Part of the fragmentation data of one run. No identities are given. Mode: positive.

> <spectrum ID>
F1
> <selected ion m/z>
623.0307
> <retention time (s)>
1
MZ;int %
287.949;5
289.947;6
331.954;12
351.958;8
353.957;5
393.971;27
395.965;6
413.976;16
415.972;14
455.987;24
457.983;6
475.993;24
477.987;39
478.987;5
540.006;100
541.007;11
558.018;36
623.031;90
END

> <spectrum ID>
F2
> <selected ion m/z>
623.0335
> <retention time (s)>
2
MZ;int %
269.936;5
289.942;7
311.950;5
331.954;12
351.959;8
353.955;5
373.965;5
393.969;24
413.976;14
415.971;14
455.987;22
457.980;6
475.989;20
477.989;40
540.006;100
541.007;12
558.013;35
623.032;87
END

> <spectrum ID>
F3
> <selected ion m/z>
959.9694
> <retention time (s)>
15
MZ;int %
122.920;9
158.965;19
174.943;13
226.951;100
232.895;6
242.926;54
258.901;10
280.094;6
294.946;10
352.899;7
362.923;25
378.893;16
420.879;9
430.916;12
446.886;8
498.898;7
514.885;9
566.883;9
END

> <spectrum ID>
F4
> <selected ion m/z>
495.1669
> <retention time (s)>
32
MZ;int %
123.084;6
141.022;6
159.026;6
163.000;17
164.005;6
181.007;7
191.063;5
199.021;100
200.021;16
201.049;6
205.996;6
211.086;6
217.035;11
259.022;7
259.077;93
260.087;9
281.047;13
397.085;5
END

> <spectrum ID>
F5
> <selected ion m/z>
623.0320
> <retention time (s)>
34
MZ;int %
269.938;5
287.949;5
289.944;7
331.953;11
349.964;6
351.960;10
393.969;27
413.973;15
415.967;11
455.987;18
457.987;5
475.993;22
477.989;39
478.990;5
540.004;100
541.007;12
558.016;31
623.032;98
END

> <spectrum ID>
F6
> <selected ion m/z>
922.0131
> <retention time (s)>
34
MZ;int %
281.059;4
670.154;3
677.967;4
678.985;4
789.983;5
790.028;4
790.972;5
922.012;100
END

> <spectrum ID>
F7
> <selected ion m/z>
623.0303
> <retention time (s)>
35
MZ;int %
289.941;6
290.926;5
331.955;11
351.962;9
353.953;6
393.970;27
395.961;6
413.979;17
415.969;16
455.985;21
457.986;6
475.994;23
477.991;44
478.982;6
540.004;100
541.012;14
558.017;34
623.031;98
END

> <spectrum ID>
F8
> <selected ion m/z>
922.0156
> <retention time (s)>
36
MZ;int %
148.073;3
245.016;4
245.094;3
280.086;4
281.080;3
366.379;3
595.812;2
677.069;3
683.088;3
789.927;3
922.010;100
END

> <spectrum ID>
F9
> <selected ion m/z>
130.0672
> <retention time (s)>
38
MZ;int %
103.058;11
105.038;3
122.018;3
128.051;8
130.067;100
END

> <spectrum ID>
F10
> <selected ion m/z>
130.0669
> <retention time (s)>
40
MZ;int %
103.057;23
128.050;9
130.067;100
END

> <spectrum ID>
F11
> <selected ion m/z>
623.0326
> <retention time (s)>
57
MZ;int %
289.945;8
290.927;5
331.951;11
351.961;11
353.955;5
373.964;5
393.969;25
413.974;18
415.969;14
455.988;22
457.981;7
475.994;22
477.987;42
478.984;6
540.006;100
541.010;12
558.015;35
623.032;94
END

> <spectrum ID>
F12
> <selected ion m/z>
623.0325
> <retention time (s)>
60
MZ;int %
289.943;7
290.926;6
331.957;11
351.960;9
353.955;6
393.969;25
413.978;15
415.972;14
455.988;23
457.985;7
475.993;23
477.988;40
478.984;6
540.006;100
541.011;12
558.021;34
559.019;5
623.033;87
END

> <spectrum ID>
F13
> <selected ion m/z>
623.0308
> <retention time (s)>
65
MZ;int %
269.938;5
287.948;6
289.945;6
290.928;6
329.958;5
331.954;15
351.957;9
393.969;22
413.977;17
415.973;14
455.988;22
457.987;7
475.993;25
477.989;40
540.006;100
541.009;14
558.017;35
623.032;96
END

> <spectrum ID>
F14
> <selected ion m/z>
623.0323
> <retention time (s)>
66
MZ;int %
287.947;5
289.945;8
291.938;5
331.952;11
351.961;10
353.957;5
393.971;23
395.963;5
413.974;15
415.973;13
455.988;19
475.994;23
477.988;43
478.987;6
540.005;100
541.008;12
558.017;37
623.032;84
END

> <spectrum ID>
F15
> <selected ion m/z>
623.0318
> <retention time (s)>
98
MZ;int %
125.995;5
289.942;9
331.952;15
351.962;9
353.954;5
373.964;5
393.970;22
413.978;15
415.972;16
455.989;24
457.983;6
475.995;26
477.988;35
478.981;5
540.006;100
541.008;14
558.017;35
623.033;92
END

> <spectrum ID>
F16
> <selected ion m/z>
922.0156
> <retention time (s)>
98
MZ;int %
182.085;1
312.153;1
393.083;1
519.025;1
552.895;1
669.378;2
677.959;1
789.897;2
789.965;2
922.014;100
END

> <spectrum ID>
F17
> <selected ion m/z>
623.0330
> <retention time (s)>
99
MZ;int %
289.942;9
290.932;6
291.939;5
331.951;13
351.958;10
353.952;7
393.969;26
395.964;6
413.974;16
415.972;15
455.984;20
457.986;8
475.994;26
477.988;41
540.006;100
541.005;12
558.016;34
623.031;94
END

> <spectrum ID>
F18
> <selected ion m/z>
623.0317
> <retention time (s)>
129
MZ;int %
289.942;9
291.940;5
331.953;13
351.959;9
353.955;5
393.968;20
413.977;15
415.971;16
455.987;20
457.979;5
475.992;25
477.989;37
478.983;5
540.006;100
541.009;13
558.016;33
559.018;6
623.032;90
END

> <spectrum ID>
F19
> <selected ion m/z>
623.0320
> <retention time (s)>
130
MZ;int %
125.992;5
289.943;8
290.927;6
331.954;15
351.961;9
393.969;25
395.968;5
413.976;17
415.972;14
455.987;22
457.985;9
475.993;22
477.989;41
478.985;5
540.006;95
541.008;13
558.014;36
623.034;100
END

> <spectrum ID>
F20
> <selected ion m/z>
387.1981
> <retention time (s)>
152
MZ;int %
105.069;8
113.095;6
114.069;5
119.089;44
121.096;4
132.099;4
133.067;4
133.104;77
135.121;33
136.066;5
136.122;5
141.020;5
147.116;8
175.151;100
176.154;16
181.055;5
247.991;5
327.075;5
END

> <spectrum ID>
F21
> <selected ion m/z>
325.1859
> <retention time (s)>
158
MZ;int %
108.036;8
132.081;46
136.087;22
138.133;13
139.134;8
152.062;8
152.108;14
153.077;8
166.123;35
167.129;9
181.101;15
182.093;85
183.099;20
194.118;100
195.122;16
220.151;10
229.066;10
325.183;10
END

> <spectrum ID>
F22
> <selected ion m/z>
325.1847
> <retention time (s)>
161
MZ;int %
114.071;8
124.118;9
132.078;44
133.081;7
136.088;14
138.123;14
145.102;7
151.089;7
152.107;14
166.102;8
166.126;17
179.073;8
181.095;31
182.040;13
182.093;100
194.064;8
194.122;91
195.120;15
END

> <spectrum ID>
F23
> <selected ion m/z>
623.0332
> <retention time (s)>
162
MZ;int %
287.947;5
289.943;6
290.927;5
331.955;15
351.961;9
353.958;5
393.966;18
413.973;15
415.972;12
455.989;19
457.983;7
475.994;22
477.989;37
478.982;5
540.003;99
541.003;10
558.019;32
623.033;100
END

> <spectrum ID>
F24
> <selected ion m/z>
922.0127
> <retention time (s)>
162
MZ;int %
301.074;12
302.059;1
303.048;2
309.125;2
335.157;1
497.010;1
565.037;1
674.509;1
678.000;1
789.951;2
789.998;3
922.013;100
END

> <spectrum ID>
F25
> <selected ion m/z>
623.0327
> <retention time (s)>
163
MZ;int %
287.948;6
289.945;9
331.954;13
333.948;4
351.961;12
353.956;5
393.971;22
413.977;14
415.970;16
455.988;19
457.986;6
475.994;23
477.987;40
478.988;7
540.006;100
541.011;13
558.016;34
623.032;86
END

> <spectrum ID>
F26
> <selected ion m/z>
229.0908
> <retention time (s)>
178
MZ;int %
95.091;5
105.080;9
109.069;5
116.080;5
121.096;5
124.054;12
124.088;5
133.066;10
135.125;5
135.948;5
137.061;100
138.067;22
150.069;8
152.080;7
165.086;26
167.067;5
210.990;6
212.175;10
END

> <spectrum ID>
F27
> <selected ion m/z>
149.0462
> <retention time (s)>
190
MZ;int %
115.008;64
122.102;65
133.016;100
134.018;84
145.051;62
END

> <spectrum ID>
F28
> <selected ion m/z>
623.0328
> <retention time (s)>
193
MZ;int %
289.944;6
309.956;4
331.954;11
351.957;7
353.956;4
373.965;4
393.968;20
413.975;14
415.974;16
455.989;17
457.983;6
475.993;24
477.988;33
540.007;96
541.010;14
558.018;31
559.023;4
623.032;100
END

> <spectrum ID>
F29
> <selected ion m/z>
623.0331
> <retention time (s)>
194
MZ;int %
287.947;6
289.944;9
329.960;5
331.953;13
351.960;11
373.964;6
393.971;26
413.980;17
415.966;16
455.987;21
457.984;9
475.995;25
477.989;46
478.989;7
540.006;100
541.010;14
558.018;32
623.032;97
END

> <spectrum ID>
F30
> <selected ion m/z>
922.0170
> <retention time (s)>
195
MZ;int %
301.125;2
305.129;2
345.194;2
374.148;2
417.086;2
481.225;3
514.161;2
523.078;2
532.176;2
565.977;2
578.048;2
678.000;2
693.237;2
711.159;2
790.013;2
863.194;2
894.217;2
922.021;100
END

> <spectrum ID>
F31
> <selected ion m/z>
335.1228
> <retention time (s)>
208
MZ;int %
162.057;49
187.092;19
188.070;28
189.078;16
201.101;17
202.079;21
227.081;18
227.118;27
228.105;24
229.096;100
230.103;18
244.099;17
255.101;22
255.123;23
257.089;29
271.107;42
273.120;48
274.114;24
END

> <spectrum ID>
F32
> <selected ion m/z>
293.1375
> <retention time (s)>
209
MZ;int %
109.074;9
137.057;8
145.058;11
151.079;22
154.061;25
169.067;11
169.087;16
182.058;29
183.083;8
187.074;10
193.089;8
197.078;100
198.085;28
202.107;10
205.084;10
207.093;10
211.071;12
215.089;9
END

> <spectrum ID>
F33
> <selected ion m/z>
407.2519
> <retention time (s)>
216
MZ;int %
107.088;20
109.103;35
123.080;35
129.068;19
130.050;100
133.103;32
145.103;25
147.075;54
151.078;56
159.119;26
183.122;25
187.110;25
197.081;19
201.130;21
201.164;35
205.121;47
243.177;28
267.109;21
END

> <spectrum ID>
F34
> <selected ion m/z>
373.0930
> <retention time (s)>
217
MZ;int %
137.057;16
195.032;16
255.120;17
265.062;15
273.123;18
287.050;12
315.053;41
315.136;19
316.055;13
327.056;14
329.070;16
330.069;14
340.053;25
341.065;16
343.036;43
357.059;52
358.075;62
373.092;100
END

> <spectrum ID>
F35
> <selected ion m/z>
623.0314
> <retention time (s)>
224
MZ;int %
125.993;6
289.943;8
290.927;5
331.956;11
351.958;10
352.949;6
353.956;5
393.970;25
413.979;15
415.969;17
455.987;24
457.982;7
475.994;22
477.989;42
540.005;100
541.008;12
558.016;36
623.032;92
END

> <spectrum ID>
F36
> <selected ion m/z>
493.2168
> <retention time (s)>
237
MZ;int %
141.019;3
163.053;9
175.052;100
176.053;11
177.060;1
189.067;2
195.138;1
209.135;2
231.108;1
254.153;2
299.174;57
300.179;13
301.179;2
317.185;33
318.186;5
319.195;2
365.047;1
493.222;3
END

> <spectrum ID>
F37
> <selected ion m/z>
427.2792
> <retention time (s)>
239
MZ;int %
129.069;20
130.053;100
135.121;27
145.103;17
147.078;73
147.122;15
153.132;15
159.120;47
171.119;20
175.152;19
177.126;15
185.135;25
227.185;23
245.172;18
245.194;32
263.203;24
331.045;16
347.073;39
END

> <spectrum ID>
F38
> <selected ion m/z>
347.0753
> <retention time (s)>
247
MZ;int %
149.138;8
255.111;24
258.056;7
269.043;24
286.043;31
289.032;83
290.035;14
297.040;39
298.040;7
302.039;7
313.034;12
314.042;68
315.047;17
317.027;27
331.044;100
332.048;54
333.055;12
347.075;98
END

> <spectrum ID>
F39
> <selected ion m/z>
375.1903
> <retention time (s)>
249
MZ;int %
148.079;25
212.109;16
226.085;14
227.119;45
228.090;46
241.101;33
243.114;64
244.121;13
253.101;15
255.108;100
256.117;23
267.112;55
268.120;14
283.112;11
285.118;39
301.121;15
345.058;80
346.054;23
END

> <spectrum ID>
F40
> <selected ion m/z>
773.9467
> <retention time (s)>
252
MZ;int %
126.025;1
208.066;1
227.144;1
319.242;3
337.251;15
338.254;4
462.265;100
463.269;30
464.266;8
465.266;2
480.276;43
481.278;13
482.277;4
498.287;28
499.290;8
500.291;2
516.298;10
517.302;3
END

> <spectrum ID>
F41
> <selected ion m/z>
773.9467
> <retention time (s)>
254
MZ;int %
126.024;2
208.064;2
227.143;1
319.242;3
337.251;16
338.253;4
462.265;100
463.269;31
464.267;8
465.268;2
480.276;43
481.279;13
482.279;4
498.286;28
499.290;9
500.289;3
516.298;11
517.303;3
END

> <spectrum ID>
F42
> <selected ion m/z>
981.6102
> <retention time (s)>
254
MZ;int %
227.144;3
319.240;6
337.251;27
338.253;6
412.281;27
413.289;10
430.294;19
431.297;3
448.307;10
462.265;100
463.270;32
464.265;10
466.315;5
480.278;32
481.278;9
498.286;15
499.285;4
516.298;4
END

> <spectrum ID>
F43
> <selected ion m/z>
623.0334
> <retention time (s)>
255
MZ;int %
287.947;5
289.944;8
331.951;11
351.960;8
353.956;6
373.965;5
393.970;24
413.975;13
415.972;15
455.986;19
457.986;7
475.992;22
477.988;40
478.985;5
540.006;100
541.007;11
558.017;32
623.031;90
END

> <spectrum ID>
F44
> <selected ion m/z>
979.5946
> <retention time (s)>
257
MZ;int %
335.235;4
337.250;16
338.255;4
353.245;4
410.268;4
428.277;7
446.288;25
447.292;6
462.265;100
463.269;28
464.296;35
465.301;9
480.275;40
481.279;12
482.278;3
498.287;21
499.290;5
516.297;8
END

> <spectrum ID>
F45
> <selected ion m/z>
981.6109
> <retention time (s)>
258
MZ;int %
335.239;4
337.252;15
338.251;6
353.244;4
412.279;6
428.276;4
430.292;6
446.283;17
447.299;4
462.265;100
463.272;31
464.299;39
465.300;9
466.313;4
480.277;41
481.278;13
498.286;23
499.297;6
END

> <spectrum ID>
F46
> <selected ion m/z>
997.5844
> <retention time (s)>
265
MZ;int %
309.258;7
310.259;2
337.252;5
355.262;15
356.266;4
373.272;5
374.276;1
462.268;4
464.281;8
465.284;3
480.276;61
481.280;19
482.279;6
483.281;1
498.286;100
499.290;29
500.287;9
501.289;2
END

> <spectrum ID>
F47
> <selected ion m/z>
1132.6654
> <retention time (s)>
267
MZ;int %
309.257;5
337.253;3
355.262;10
356.263;2
373.271;4
374.282;1
462.268;3
480.276;56
481.281;17
482.278;5
483.277;1
498.287;100
499.291;31
500.288;9
501.288;1
END

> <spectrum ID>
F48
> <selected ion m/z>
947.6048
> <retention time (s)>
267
MZ;int %
309.259;15
310.259;4
337.253;10
338.259;2
355.260;29
356.265;9
373.277;9
374.279;2
428.277;6
462.268;8
480.276;87
481.276;24
482.278;8
498.287;100
499.217;3
499.293;30
500.291;8
501.295;3
END

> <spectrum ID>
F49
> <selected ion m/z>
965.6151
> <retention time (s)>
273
MZ;int %
227.143;1
319.241;3
337.251;19
338.255;5
412.283;100
413.286;30
414.290;5
430.293;65
431.297;19
432.300;3
448.304;23
449.307;7
464.281;18
465.284;5
466.313;26
467.318;7
468.321;1
482.292;3
END

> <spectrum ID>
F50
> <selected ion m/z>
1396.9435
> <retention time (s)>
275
MZ;int %
337.251;1
412.283;16
413.287;5
430.294;32
431.298;9
432.300;1
448.304;32
449.308;9
450.309;1
466.315;100
467.318;28
468.323;5
931.629;42
932.632;25
933.635;8
934.641;2
END

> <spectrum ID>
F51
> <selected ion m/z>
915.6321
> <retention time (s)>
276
MZ;int %
158.082;2
209.131;2
227.143;3
319.239;5
320.243;2
337.252;25
338.256;7
339.259;2
412.283;100
413.286;31
414.292;7
430.293;48
431.297;14
432.300;3
448.303;14
449.309;4
466.315;10
467.319;3
END

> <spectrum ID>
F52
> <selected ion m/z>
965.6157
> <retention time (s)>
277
MZ;int %
319.241;4
337.252;19
338.254;5
412.283;100
413.286;29
414.290;5
430.293;73
431.297;21
448.304;29
449.308;9
464.281;96
465.285;28
466.312;32
467.317;9
482.292;19
483.296;5
500.302;15
501.307;4
END

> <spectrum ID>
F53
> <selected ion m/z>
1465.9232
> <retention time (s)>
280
MZ;int %
412.282;14
430.294;27
431.297;9
448.305;31
449.308;9
464.282;35
465.285;11
466.315;100
467.318;32
482.292;32
483.298;10
500.303;88
501.308;27
965.617;83
966.620;51
967.619;21
999.609;26
1000.608;17
END

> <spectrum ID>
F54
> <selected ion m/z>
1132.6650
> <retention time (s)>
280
MZ;int %
339.268;4
412.284;1
430.293;1
464.282;100
465.285;31
466.283;9
467.285;2
482.291;20
483.293;5
484.293;1
500.302;16
501.307;6
502.305;1
END

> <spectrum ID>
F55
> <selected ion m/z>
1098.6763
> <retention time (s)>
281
MZ;int %
204.087;3
319.242;4
337.251;19
338.251;6
381.315;3
399.323;6
412.282;100
413.287;33
414.291;6
417.336;4
430.294;82
431.298;24
432.303;7
448.303;28
449.312;8
464.284;8
466.312;26
467.318;9
END

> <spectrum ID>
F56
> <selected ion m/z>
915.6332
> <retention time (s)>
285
MZ;int %
158.084;2
319.240;3
337.251;16
338.256;5
339.268;7
412.282;77
413.287;23
414.298;100
415.301;30
416.305;4
430.293;52
431.297;15
432.308;41
433.312;12
448.303;18
449.309;5
466.315;20
467.318;5
END

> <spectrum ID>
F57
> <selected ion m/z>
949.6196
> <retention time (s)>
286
MZ;int %
321.259;3
339.266;11
340.271;3
412.285;3
414.299;100
415.302;30
416.305;5
430.292;2
432.309;40
433.312;12
434.315;2
464.281;91
465.284;28
466.286;8
482.292;15
483.297;5
500.302;12
501.304;4
END

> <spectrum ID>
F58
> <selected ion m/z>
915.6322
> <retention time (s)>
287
MZ;int %
337.252;18
338.256;5
339.267;8
355.261;3
412.282;90
413.287;28
414.298;100
415.301;28
416.304;4
430.293;57
431.297;17
432.308;39
433.311;11
448.303;45
449.307;13
466.315;19
467.316;6
470.286;9
END

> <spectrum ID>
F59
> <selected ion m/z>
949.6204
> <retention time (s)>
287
MZ;int %
309.257;8
339.267;9
355.263;13
373.270;8
412.283;18
414.298;74
415.303;21
430.294;25
431.296;8
432.308;26
433.310;7
448.303;100
449.307;35
464.281;76
465.284;23
466.310;13
482.290;11
500.302;9
END

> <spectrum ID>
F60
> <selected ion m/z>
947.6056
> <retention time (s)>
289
MZ;int %
309.256;14
310.261;4
337.248;5
338.251;1
355.261;18
356.267;4
373.273;11
374.275;3
412.282;3
430.294;13
431.298;5
448.303;100
449.307;29
450.310;6
464.281;13
465.287;4
482.293;2
500.302;1
END

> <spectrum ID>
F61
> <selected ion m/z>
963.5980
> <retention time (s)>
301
MZ;int %
158.082;2
175.148;2
201.163;2
215.181;1
238.144;1
321.259;2
339.268;8
340.268;2
341.280;1
414.298;100
415.302;30
416.312;17
417.315;5
432.308;27
433.312;9
434.324;2
450.320;5
451.321;1
END

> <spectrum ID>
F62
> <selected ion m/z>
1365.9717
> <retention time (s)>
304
MZ;int %
414.299;57
415.303;15
430.295;8
431.307;6
432.309;100
433.312;29
434.317;5
448.304;28
449.309;9
450.319;81
451.324;23
466.315;17
467.320;6
470.287;7
472.301;15
899.639;16
900.641;9
916.650;6
END

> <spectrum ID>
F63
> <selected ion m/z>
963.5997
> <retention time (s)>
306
MZ;int %
215.180;3
321.254;3
339.233;2
339.270;8
340.268;2
414.297;100
415.233;3
415.303;31
416.305;4
432.304;23
433.305;6
450.322;18
451.326;3
462.281;2
472.311;2
478.304;2
511.376;2
512.377;2
END

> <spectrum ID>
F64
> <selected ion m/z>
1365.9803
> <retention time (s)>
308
MZ;int %
414.298;16
415.300;5
432.310;19
433.312;6
450.319;100
451.323;30
452.328;5
466.316;4
467.333;2
472.303;32
473.303;4
899.637;19
900.643;13
901.643;4
921.621;11
922.621;3
937.587;5
938.583;3
END

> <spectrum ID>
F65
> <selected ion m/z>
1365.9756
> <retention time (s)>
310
MZ;int %
414.298;26
415.301;7
432.309;27
433.313;8
450.319;100
451.323;29
452.326;5
466.314;4
472.303;13
473.306;2
899.635;13
900.642;8
901.644;2
916.650;4
917.652;2
921.619;4
937.584;3
938.593;2
END

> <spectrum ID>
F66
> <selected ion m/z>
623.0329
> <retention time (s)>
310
MZ;int %
269.940;5
287.941;5
289.943;7
290.927;5
291.937;6
331.950;9
351.958;8
393.973;20
413.978;13
415.972;13
455.983;16
457.979;6
475.994;21
477.990;34
540.004;100
541.006;10
558.014;27
623.032;85
END

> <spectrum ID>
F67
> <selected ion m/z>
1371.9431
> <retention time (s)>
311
MZ;int %
414.298;29
415.302;17
432.308;27
433.311;14
434.317;5
450.320;81
451.322;44
452.327;14
472.302;100
473.307;27
474.307;5
899.632;4
900.644;5
921.620;30
922.622;16
923.628;6
937.591;13
938.586;8
END

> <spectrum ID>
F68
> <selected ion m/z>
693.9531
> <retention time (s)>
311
MZ;int %
329.113;3
339.264;8
340.273;3
356.296;3
414.298;100
415.302;30
416.303;6
432.309;16
433.308;3
450.313;7
469.296;7
469.800;6
472.299;26
473.308;7
488.264;35
489.270;11
506.280;27
507.277;6
END

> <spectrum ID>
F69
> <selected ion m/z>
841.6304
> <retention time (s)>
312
MZ;int %
158.082;2
215.178;2
321.256;4
339.267;15
340.271;4
356.292;46
357.295;12
358.297;2
374.301;7
375.309;3
392.314;6
414.299;100
415.300;30
416.305;5
432.309;18
433.312;5
450.319;10
451.320;3
END

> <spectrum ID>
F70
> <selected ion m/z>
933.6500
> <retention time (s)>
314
MZ;int %
339.267;3
367.298;2
412.283;4
413.303;100
414.301;72
415.304;17
416.307;2
430.295;3
431.313;83
432.314;34
433.317;7
449.323;2
450.320;9
451.322;2
466.300;4
484.300;1
484.362;2
489.315;2
END

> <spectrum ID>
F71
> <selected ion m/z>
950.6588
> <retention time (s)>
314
MZ;int %
126.024;3
323.273;2
341.282;6
412.284;3
413.303;68
414.305;23
415.308;5
431.314;77
432.317;23
433.320;4
449.324;4
466.297;100
467.301;28
468.297;7
484.361;84
485.365;25
486.367;4
489.318;11
END

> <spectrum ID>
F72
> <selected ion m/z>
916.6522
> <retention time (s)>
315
MZ;int %
215.180;1
321.257;2
339.267;7
340.270;2
412.284;1
414.298;100
415.302;29
416.305;4
432.308;25
433.312;7
434.316;1
450.319;21
451.323;6
472.303;1
END

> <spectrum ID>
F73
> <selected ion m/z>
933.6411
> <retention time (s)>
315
MZ;int %
321.257;2
339.267;7
340.271;2
412.285;3
413.303;13
414.298;100
415.302;29
416.305;4
430.295;1
431.313;10
432.309;26
433.312;7
450.319;16
451.323;5
466.299;5
467.299;1
484.362;2
489.316;1
END

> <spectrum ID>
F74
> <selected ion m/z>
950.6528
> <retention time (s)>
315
MZ;int %
126.024;4
341.283;7
412.282;11
413.301;25
414.301;21
415.304;5
430.293;8
431.314;26
432.315;10
464.282;4
466.296;100
467.300;32
468.296;7
472.302;8
484.362;19
485.365;6
489.319;3
506.292;3
END

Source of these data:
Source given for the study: animalia
Acquired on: maXis
Preparation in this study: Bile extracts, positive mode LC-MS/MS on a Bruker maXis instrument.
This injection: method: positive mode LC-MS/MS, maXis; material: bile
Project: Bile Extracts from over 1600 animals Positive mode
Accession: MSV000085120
